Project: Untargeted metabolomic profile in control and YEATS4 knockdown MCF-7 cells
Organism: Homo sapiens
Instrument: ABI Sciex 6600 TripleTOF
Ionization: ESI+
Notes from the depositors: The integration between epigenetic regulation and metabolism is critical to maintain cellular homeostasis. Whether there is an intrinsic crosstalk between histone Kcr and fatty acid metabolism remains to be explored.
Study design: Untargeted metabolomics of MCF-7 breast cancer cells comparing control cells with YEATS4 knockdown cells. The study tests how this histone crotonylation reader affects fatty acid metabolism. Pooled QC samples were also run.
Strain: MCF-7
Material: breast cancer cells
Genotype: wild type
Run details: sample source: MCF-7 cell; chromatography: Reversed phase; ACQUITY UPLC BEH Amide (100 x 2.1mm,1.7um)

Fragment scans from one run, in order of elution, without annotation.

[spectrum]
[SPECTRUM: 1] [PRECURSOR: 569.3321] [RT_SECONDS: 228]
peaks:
(63.922, 100)
(142.047, 50)
(155.015, 100)
(200.068, 50)
(253.270, 50)
(294.279, 50)
(327.309, 100)
(332.309, 50)
(365.735, 43)
(366.058, 43)
(367.441, 43)
(367.888, 43)
(370.213, 43)
(390.035, 43)
(390.144, 100)
(393.705, 50)
(407.272, 50)
(467.932, 50)
(479.934, 50)
(497.221, 50)
(526.518, 50)
(547.845, 50)

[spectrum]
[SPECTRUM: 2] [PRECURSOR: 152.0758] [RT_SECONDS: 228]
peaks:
(41.062, 7)
(43.032, 7)
(43.945, 6)
(45.024, 6)
(64.937, 6)
(65.043, 7)
(67.057, 7)
(67.986, 6)
(71.926, 6)
(77.043, 7)
(80.064, 7)
(81.020, 7)
(83.869, 7)
(92.049, 14)
(94.069, 7)
(106.069, 28)
(107.078, 100)
(110.036, 21)
(131.042, 7)
(134.065, 14)
(135.034, 14)
(152.079, 28)

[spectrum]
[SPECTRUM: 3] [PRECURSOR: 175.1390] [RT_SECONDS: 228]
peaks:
(54.985, 4)
(60.060, 8)
(68.050, 4)
(69.076, 4)
(70.065, 100)
(71.048, 4)
(72.078, 4)
(74.027, 4)
(98.064, 4)
(98.979, 8)
(101.931, 4)
(104.071, 4)
(107.073, 8)
(112.089, 8)
(112.988, 4)
(114.964, 4)
(116.071, 8)
(120.064, 4)
(130.064, 13)
(132.050, 13)
(138.177, 4)
(152.081, 4)

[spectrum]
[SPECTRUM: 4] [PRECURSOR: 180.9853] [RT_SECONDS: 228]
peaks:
(54.988, 6)
(71.953, 5)
(98.979, 100)

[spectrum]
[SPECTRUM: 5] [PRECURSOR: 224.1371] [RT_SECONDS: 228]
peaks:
(54.987, 4)
(71.957, 4)
(98.979, 100)
(116.989, 3)
(136.064, 4)
(147.047, 3)
(150.062, 3)
(177.084, 3)
(193.981, 3)
(206.125, 3)

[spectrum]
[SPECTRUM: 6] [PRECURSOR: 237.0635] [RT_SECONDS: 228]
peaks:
(42.035, 6)
(56.051, 19)
(57.073, 6)
(58.070, 6)
(59.054, 12)
(80.055, 6)
(83.017, 12)
(84.046, 51)
(86.097, 6)
(88.026, 6)
(105.951, 6)
(107.067, 6)
(108.043, 6)
(113.078, 6)
(123.062, 6)
(125.077, 100)
(126.027, 25)
(136.059, 6)
(137.029, 12)
(149.910, 6)
(154.991, 6)
(175.031, 6)

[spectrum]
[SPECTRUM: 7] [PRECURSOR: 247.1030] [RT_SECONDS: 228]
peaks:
(57.071, 7)
(58.077, 4)
(59.050, 4)
(60.080, 11)
(61.010, 4)
(67.052, 4)
(80.041, 4)
(85.029, 100)
(86.034, 62)
(93.066, 4)
(98.977, 14)
(100.005, 4)
(100.994, 7)
(104.035, 7)
(112.930, 4)
(114.042, 7)
(114.923, 4)
(119.039, 4)
(125.079, 4)
(126.023, 4)
(128.988, 11)
(136.065, 18)

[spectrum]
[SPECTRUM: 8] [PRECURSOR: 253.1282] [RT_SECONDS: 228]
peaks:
(56.969, 17)
(60.046, 51)
(70.068, 17)
(85.030, 34)
(87.036, 17)
(95.068, 17)
(96.082, 17)
(98.986, 17)
(99.879, 17)
(100.063, 17)
(100.995, 85)
(102.002, 17)
(109.951, 17)
(114.931, 17)
(119.087, 17)
(120.087, 100)
(122.972, 17)
(125.157, 17)
(128.989, 98)
(129.992, 34)
(166.095, 34)
(171.066, 34)

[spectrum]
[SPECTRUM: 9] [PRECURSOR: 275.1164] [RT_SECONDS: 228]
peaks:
(40.965, 20)
(56.055, 60)
(60.080, 20)
(61.009, 40)
(70.071, 60)
(82.889, 20)
(95.053, 20)
(98.979, 60)
(104.055, 80)
(108.043, 20)
(112.921, 20)
(116.077, 100)
(125.072, 40)
(132.983, 40)
(140.924, 20)
(155.031, 60)
(171.047, 20)
(184.950, 80)
(194.957, 20)
(214.143, 20)
(214.948, 20)
(215.831, 20)

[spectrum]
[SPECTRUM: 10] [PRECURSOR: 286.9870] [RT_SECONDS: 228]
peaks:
(43.055, 7)
(45.023, 7)
(59.064, 7)
(64.936, 7)
(98.980, 13)
(99.975, 7)
(112.924, 20)
(114.071, 7)
(116.074, 7)
(122.070, 7)
(129.076, 7)
(154.935, 75)
(172.946, 20)
(180.956, 13)
(182.929, 7)
(184.946, 7)
(196.952, 81)
(198.967, 33)
(214.960, 100)
(226.961, 7)
(232.981, 7)
(244.988, 13)

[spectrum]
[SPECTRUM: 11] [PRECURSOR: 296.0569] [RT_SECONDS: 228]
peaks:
(43.923, 6)
(46.066, 100)
(57.072, 12)
(59.063, 12)
(73.917, 12)
(87.045, 6)
(89.054, 6)
(112.924, 6)
(136.072, 6)
(140.146, 12)
(149.029, 17)
(154.937, 12)
(161.023, 6)
(168.090, 6)
(174.961, 6)
(179.061, 6)
(180.046, 6)
(186.022, 6)
(213.989, 6)
(214.968, 6)
(223.979, 6)
(226.956, 6)

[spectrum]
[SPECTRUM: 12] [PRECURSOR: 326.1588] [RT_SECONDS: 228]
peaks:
(42.966, 3)
(57.070, 6)
(59.047, 3)
(88.041, 3)
(122.978, 3)
(124.061, 3)
(136.059, 3)
(140.993, 6)
(144.075, 3)
(149.027, 6)
(171.080, 3)
(185.078, 3)
(194.112, 100)
(194.920, 3)
(199.989, 3)
(201.983, 3)
(209.925, 3)
(212.974, 3)
(218.091, 3)
(220.954, 3)
(242.931, 3)
(253.973, 3)

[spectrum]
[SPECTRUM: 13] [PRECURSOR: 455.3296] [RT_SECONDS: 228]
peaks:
(40.969, 11)
(60.028, 11)
(81.072, 22)
(100.049, 11)
(116.038, 22)
(134.047, 43)
(137.960, 11)
(145.063, 11)
(149.979, 11)
(168.143, 11)
(182.162, 11)
(191.075, 22)
(194.110, 22)
(194.898, 11)
(245.237, 11)
(256.975, 11)
(265.266, 22)
(294.297, 100)
(304.247, 11)
(316.387, 11)
(320.868, 11)
(322.297, 22)

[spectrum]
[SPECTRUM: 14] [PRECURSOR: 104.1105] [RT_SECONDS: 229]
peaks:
(41.068, 4)
(42.035, 4)
(43.021, 4)
(44.055, 13)
(45.036, 17)
(50.998, 4)
(52.025, 4)
(52.917, 4)
(54.932, 4)
(56.933, 4)
(57.924, 4)
(58.067, 100)
(59.077, 13)
(60.084, 88)
(60.999, 4)
(61.908, 4)
(66.094, 4)
(67.886, 4)
(73.020, 4)
(79.869, 4)
(79.971, 4)
(104.111, 13)

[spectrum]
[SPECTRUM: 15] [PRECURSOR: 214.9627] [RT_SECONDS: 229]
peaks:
(49.980, 7)
(54.985, 7)
(56.965, 7)
(58.066, 14)
(59.075, 7)
(60.963, 7)
(72.940, 7)
(82.933, 7)
(85.052, 7)
(86.018, 14)
(98.976, 100)
(104.986, 7)
(111.016, 7)
(112.927, 7)
(113.992, 7)
(116.924, 7)
(123.953, 7)
(125.072, 7)
(132.954, 7)
(142.955, 14)
(153.871, 7)
(154.933, 45)

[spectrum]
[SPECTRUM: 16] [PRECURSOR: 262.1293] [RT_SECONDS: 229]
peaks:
(46.068, 40)
(46.929, 20)
(73.011, 20)
(80.047, 20)
(84.046, 20)
(84.962, 20)
(89.041, 20)
(98.076, 100)
(98.980, 100)
(99.977, 20)
(102.045, 20)
(102.965, 20)
(110.061, 20)
(119.051, 40)
(123.044, 40)
(130.055, 20)
(142.041, 60)
(145.097, 20)
(154.940, 20)
(157.048, 20)
(172.010, 20)
(262.130, 40)

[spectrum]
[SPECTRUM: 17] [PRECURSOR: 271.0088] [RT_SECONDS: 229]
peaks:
(48.964, 5)
(53.006, 5)
(56.965, 31)
(84.990, 5)
(98.977, 22)
(100.993, 83)
(122.074, 11)
(123.067, 5)
(126.022, 5)
(128.986, 100)
(134.063, 27)
(136.078, 5)
(138.962, 5)
(140.075, 5)
(152.074, 51)
(163.095, 11)
(165.070, 11)
(175.094, 16)
(176.102, 27)
(180.973, 11)
(198.983, 31)
(219.084, 22)

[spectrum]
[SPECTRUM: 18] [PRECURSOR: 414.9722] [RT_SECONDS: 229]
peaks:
(79.098, 12)
(81.905, 12)
(84.888, 12)
(93.062, 12)
(113.125, 12)
(137.062, 12)
(169.022, 12)
(170.122, 12)
(179.106, 12)
(196.932, 12)
(198.973, 12)
(203.921, 12)
(214.966, 24)
(228.887, 12)
(236.954, 24)
(238.006, 12)
(250.963, 12)
(252.973, 12)
(256.970, 100)
(270.917, 35)
(286.992, 24)
(325.002, 24)

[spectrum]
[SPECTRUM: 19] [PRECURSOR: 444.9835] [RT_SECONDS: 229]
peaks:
(51.054, 11)
(81.992, 11)
(83.090, 23)
(111.053, 11)
(129.103, 11)
(135.844, 11)
(171.992, 11)
(217.913, 11)
(220.785, 11)
(238.030, 11)
(256.977, 23)
(268.945, 11)
(270.933, 11)
(281.959, 11)
(282.923, 11)
(287.008, 11)
(312.940, 100)
(313.940, 23)
(330.937, 23)
(350.200, 23)
(354.958, 34)
(384.965, 34)

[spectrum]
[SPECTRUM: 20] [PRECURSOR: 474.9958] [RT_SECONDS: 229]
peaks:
(86.101, 31)
(111.130, 16)
(138.999, 16)
(144.975, 16)
(150.872, 16)
(212.214, 16)
(232.977, 16)
(256.988, 16)
(262.954, 16)
(267.102, 16)
(270.922, 46)
(279.142, 16)
(282.918, 31)
(288.300, 16)
(288.890, 16)
(312.932, 31)
(326.869, 16)
(342.945, 77)
(354.958, 46)
(360.956, 31)
(384.948, 46)
(414.972, 100)

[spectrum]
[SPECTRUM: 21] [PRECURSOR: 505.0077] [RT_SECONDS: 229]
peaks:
(113.980, 9)
(115.973, 9)
(127.078, 9)
(162.953, 9)
(172.816, 9)
(190.908, 9)
(235.075, 9)
(280.856, 9)
(282.720, 9)
(312.256, 9)
(312.947, 9)
(342.961, 9)
(345.002, 9)
(353.022, 9)
(353.321, 9)
(354.942, 60)
(372.960, 27)
(384.965, 68)
(400.947, 18)
(414.983, 27)
(444.983, 100)
(462.990, 18)

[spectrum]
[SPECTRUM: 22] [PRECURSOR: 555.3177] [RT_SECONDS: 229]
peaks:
(57.070, 7)
(67.055, 7)
(71.089, 4)
(83.086, 7)
(109.105, 7)
(125.146, 4)
(127.041, 4)
(130.894, 4)
(134.979, 4)
(135.115, 4)
(137.130, 4)
(141.940, 4)
(145.050, 4)
(148.904, 4)
(155.015, 100)
(239.248, 19)
(313.288, 71)
(317.075, 14)
(383.307, 7)
(393.265, 11)
(401.304, 14)
(537.311, 11)

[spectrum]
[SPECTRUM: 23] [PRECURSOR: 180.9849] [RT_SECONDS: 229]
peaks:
(54.987, 7)
(71.954, 6)
(98.979, 100)

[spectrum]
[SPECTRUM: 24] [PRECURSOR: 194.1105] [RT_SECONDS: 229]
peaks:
(54.987, 3)
(71.958, 3)
(86.060, 3)
(98.979, 100)
(116.995, 3)

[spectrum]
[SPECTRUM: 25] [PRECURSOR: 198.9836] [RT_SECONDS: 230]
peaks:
(43.017, 8)
(54.987, 17)
(56.965, 25)
(57.941, 17)
(69.042, 17)
(70.064, 8)
(71.049, 8)
(72.048, 8)
(74.926, 8)
(81.035, 8)
(83.001, 8)
(84.079, 8)
(85.941, 17)
(97.003, 8)
(98.977, 100)
(100.078, 25)
(111.007, 17)
(116.951, 25)
(126.975, 34)
(138.089, 17)
(144.952, 25)
(181.139, 17)

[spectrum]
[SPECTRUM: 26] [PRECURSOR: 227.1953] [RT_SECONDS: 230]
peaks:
(47.956, 8)
(55.015, 8)
(58.066, 8)
(60.044, 8)
(70.067, 100)
(72.048, 16)
(80.051, 8)
(84.084, 16)
(84.995, 31)
(94.996, 8)
(96.084, 8)
(98.097, 8)
(98.979, 24)
(101.954, 8)
(103.008, 24)
(112.077, 24)
(114.094, 48)
(126.031, 16)
(154.947, 16)
(157.143, 24)
(166.879, 16)
(167.890, 16)

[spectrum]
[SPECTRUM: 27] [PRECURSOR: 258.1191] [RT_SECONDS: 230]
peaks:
(70.067, 4)
(98.976, 89)
(104.108, 4)
(109.040, 4)
(126.068, 100)
(154.937, 5)
(157.025, 4)

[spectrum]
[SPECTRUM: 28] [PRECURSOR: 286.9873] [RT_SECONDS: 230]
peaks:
(41.974, 5)
(54.018, 5)
(98.982, 20)
(112.927, 10)
(126.075, 15)
(144.921, 5)
(154.935, 73)
(166.077, 5)
(171.049, 5)
(172.951, 65)
(182.806, 5)
(182.980, 5)
(184.944, 5)
(196.950, 66)
(198.969, 59)
(200.205, 5)
(214.960, 100)
(224.806, 5)
(226.967, 5)
(230.899, 5)
(232.272, 5)
(244.955, 5)

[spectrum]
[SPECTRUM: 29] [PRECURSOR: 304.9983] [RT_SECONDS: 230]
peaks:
(60.085, 25)
(69.970, 25)
(76.888, 25)
(87.104, 50)
(125.041, 25)
(129.055, 25)
(142.995, 25)
(154.942, 25)
(163.120, 25)
(172.942, 25)
(195.177, 25)
(198.969, 100)
(199.091, 25)
(214.962, 75)
(223.237, 25)
(225.004, 25)
(226.969, 25)
(232.966, 25)
(249.059, 25)
(257.206, 25)
(258.003, 25)
(282.148, 25)

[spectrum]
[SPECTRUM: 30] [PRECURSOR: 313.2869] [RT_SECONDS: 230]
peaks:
(43.056, 33)
(57.069, 33)
(74.954, 33)
(78.056, 33)
(82.985, 33)
(91.056, 100)
(95.088, 33)
(125.954, 33)
(128.075, 33)
(133.093, 33)
(136.026, 33)
(152.036, 33)
(154.140, 33)
(157.974, 33)
(168.977, 33)
(176.078, 33)
(183.991, 33)
(198.984, 33)
(199.987, 67)
(214.964, 33)
(222.985, 33)
(236.111, 33)
